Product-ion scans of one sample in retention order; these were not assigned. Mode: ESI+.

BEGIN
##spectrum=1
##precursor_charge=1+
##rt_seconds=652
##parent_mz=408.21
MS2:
216.0824|16
310.1711|49
364.1251|13
372.2162|11
377.2231|15
378.1541|97
379.1975|18
389.3336|21
390.2635|100
391.2097|22
END

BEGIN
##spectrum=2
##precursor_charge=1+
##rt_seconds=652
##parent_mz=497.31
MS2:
208.2231|26
209.2391|17
271.2360|9
423.3040|8
452.2329|11
453.3272|40
461.1335|15
479.1326|100
480.0604|49
487.9537|14
END

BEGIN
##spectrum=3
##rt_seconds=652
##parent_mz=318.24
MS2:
229.1927|11
241.0556|6
272.2149|10
274.2289|10
276.0927|7
283.0946|6
289.1906|24
290.1113|8
300.1346|100
301.0477|23
END

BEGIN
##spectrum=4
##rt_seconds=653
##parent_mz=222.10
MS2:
87.9178|14
115.9164|9
129.9541|16
148.0136|58
175.9074|4
178.0036|5
179.9665|7
203.0540|4
204.0536|100
205.0526|6
END

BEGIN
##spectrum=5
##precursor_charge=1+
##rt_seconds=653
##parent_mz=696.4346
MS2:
635.5186|4
650.6174|4
652.2368|8
660.1035|4
660.7438|3
678.0598|44
679.1915|100
679.8552|3
686.7333|4
687.6382|5
END

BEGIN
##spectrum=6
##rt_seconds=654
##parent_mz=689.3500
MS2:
627.2775|7
643.2661|15
644.2355|9
645.2025|17
652.3856|9
652.9503|15
653.4621|7
670.3953|16
671.1566|100
672.1258|23
END

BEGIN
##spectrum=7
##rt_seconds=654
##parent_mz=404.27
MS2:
161.1672|15
207.0713|16
225.0954|18
281.1298|22
358.1313|17
360.2280|14
368.0609|15
374.2350|19
386.2126|100
387.0794|19
END

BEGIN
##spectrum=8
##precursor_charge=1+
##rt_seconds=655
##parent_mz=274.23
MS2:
114.0068|39
114.9116|21
182.1811|9
183.1741|22
214.0619|17
215.0983|100
225.1478|8
228.1198|9
256.0975|56
257.1792|18
END

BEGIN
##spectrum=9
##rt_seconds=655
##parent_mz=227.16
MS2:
109.0248|10
126.9277|38
151.0603|4
166.9919|5
181.0960|8
182.9913|5
191.1384|10
195.0538|5
199.0794|9
209.0595|100
END

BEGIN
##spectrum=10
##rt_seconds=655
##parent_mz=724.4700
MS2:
588.2143|5
635.1121|5
679.2278|100
680.1630|12
688.1552|18
689.1591|8
692.4714|8
706.1770|73
707.0956|27
714.9530|8
END

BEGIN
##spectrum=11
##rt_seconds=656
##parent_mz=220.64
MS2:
161.0705|20
175.1686|22
175.9695|19
177.0039|32
178.0714|24
179.0630|25
192.0569|23
193.0871|18
201.9782|100
203.0307|91
END

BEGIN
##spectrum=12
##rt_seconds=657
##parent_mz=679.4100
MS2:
485.1798|11
591.2628|9
617.2280|8
635.1610|31
643.1387|17
660.3290|14
661.1382|100
662.1234|34
669.6838|14
670.2006|13
END

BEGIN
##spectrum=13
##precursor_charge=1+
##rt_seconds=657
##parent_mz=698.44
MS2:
372.3607|6
441.9838|3
637.1757|5
654.1848|13
655.2361|9
662.1538|9
662.9236|12
680.1473|54
681.1663|100
681.9664|4
END

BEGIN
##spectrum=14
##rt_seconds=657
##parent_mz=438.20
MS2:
242.1601|4
260.1863|9
340.2045|20
341.2688|4
376.2431|100
377.2031|13
394.2113|4
419.3019|5
420.2541|15
421.0954|4
END

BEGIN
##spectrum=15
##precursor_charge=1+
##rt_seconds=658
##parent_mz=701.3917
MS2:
533.2294|1
657.1868|3
665.1263|3
665.8857|1
669.1916|2
679.8657|1
683.1644|18
684.0985|7
692.1716|1
701.3862|100
END

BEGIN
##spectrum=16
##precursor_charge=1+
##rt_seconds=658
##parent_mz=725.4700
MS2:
472.3044|8
663.1592|12
679.1992|14
680.1245|48
681.2298|17
688.8823|9
690.0172|7
707.1954|100
708.0812|20
708.7557|7
END

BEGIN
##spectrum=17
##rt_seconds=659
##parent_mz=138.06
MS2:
58.9323|5
69.0833|1
94.9125|3
95.9559|77
96.9239|53
110.0097|68
110.9675|2
119.9107|49
121.1259|12
138.0607|100
END

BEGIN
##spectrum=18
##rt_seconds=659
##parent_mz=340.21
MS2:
132.9650|17
177.0591|20
199.0505|46
220.9610|31
243.0103|26
295.0661|16
296.0847|13
304.1593|13
322.1409|100
323.0008|25
END

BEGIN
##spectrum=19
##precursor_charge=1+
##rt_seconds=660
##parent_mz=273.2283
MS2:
113.9753|54
160.0701|7
182.0980|27
214.0306|100
224.1618|6
227.0642|2
245.1297|3
255.1038|20
256.1728|8
273.2258|4
END

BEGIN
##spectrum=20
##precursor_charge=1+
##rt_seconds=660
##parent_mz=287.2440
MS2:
85.9788|2
124.9034|15
142.0413|100
214.1263|12
231.1814|2
241.1004|1
256.1624|1
269.1161|7
270.1596|3
END

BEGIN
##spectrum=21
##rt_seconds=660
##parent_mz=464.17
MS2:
289.0816|17
416.4484|24
417.0844|20
418.1399|11
420.2428|16
428.2235|12
429.1298|14
445.2334|48
446.1106|100
447.0897|24
END

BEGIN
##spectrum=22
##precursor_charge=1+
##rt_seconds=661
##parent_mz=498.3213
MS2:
207.0534|13
208.1032|51
255.2290|10
424.2962|28
436.3082|14
454.3077|23
462.1524|14
463.0173|12
480.2470|100
481.2277|37
END

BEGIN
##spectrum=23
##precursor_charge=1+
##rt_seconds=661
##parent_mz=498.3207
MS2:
208.1764|21
437.1471|14
453.2360|10
454.3284|15
455.2286|24
463.1819|15
480.3743|10
481.1596|100
482.2337|44
490.1245|14
END

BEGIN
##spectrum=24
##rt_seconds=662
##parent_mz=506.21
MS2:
360.2227|9
378.2287|25
459.6622|8
460.2052|8
462.3254|15
470.1823|21
470.9920|8
487.2728|24
488.1768|100
489.2326|17
END

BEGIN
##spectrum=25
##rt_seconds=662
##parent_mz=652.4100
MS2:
571.8792|7
590.3910|9
592.2471|6
608.2824|18
609.3160|9
616.2186|23
617.0565|20
633.7194|6
634.2296|100
635.2178|62
END

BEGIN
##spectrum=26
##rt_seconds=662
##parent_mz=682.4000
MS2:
620.3085|9
638.4249|14
645.9028|8
646.6757|11
647.3624|8
650.3458|8
663.3981|9
664.1343|100
665.1823|25
673.0330|8
END

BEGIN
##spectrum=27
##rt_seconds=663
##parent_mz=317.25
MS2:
115.9151|17
127.9775|7
129.9821|6
156.0220|8
157.9906|100
251.0575|8
257.1230|39
258.1937|18
299.0744|30
300.2304|9
END

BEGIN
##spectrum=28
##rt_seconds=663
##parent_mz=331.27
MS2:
146.0314|8
169.0179|9
251.0914|43
257.2175|100
258.1244|12
275.1989|37
283.2199|21
300.2251|8
313.1440|46
314.1817|27
END

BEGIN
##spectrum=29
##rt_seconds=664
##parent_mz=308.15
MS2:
204.0252|100
232.1284|5
248.1582|5
262.1631|6
263.1873|9
264.2289|14
266.0027|9
289.1935|9
290.1529|53
291.1173|14
END

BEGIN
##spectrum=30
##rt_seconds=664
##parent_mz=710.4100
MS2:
411.2532|3
545.2402|4
649.4134|3
666.1749|5
667.0698|3
674.1023|13
674.9854|19
691.7444|4
692.2866|70
693.1740|100
END

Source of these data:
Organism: Spheciospongia vesparium
MS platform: 7T LTQ FT Ultra, Thermo Fisher Scientific
Material: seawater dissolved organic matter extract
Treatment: exhalent seawater
Method: reverse phase LC, positive ESI, FT-ICR
Setting: near-shore hard bottom reef
Project: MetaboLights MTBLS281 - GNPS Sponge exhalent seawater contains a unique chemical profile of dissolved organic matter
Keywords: Coral reef sea water
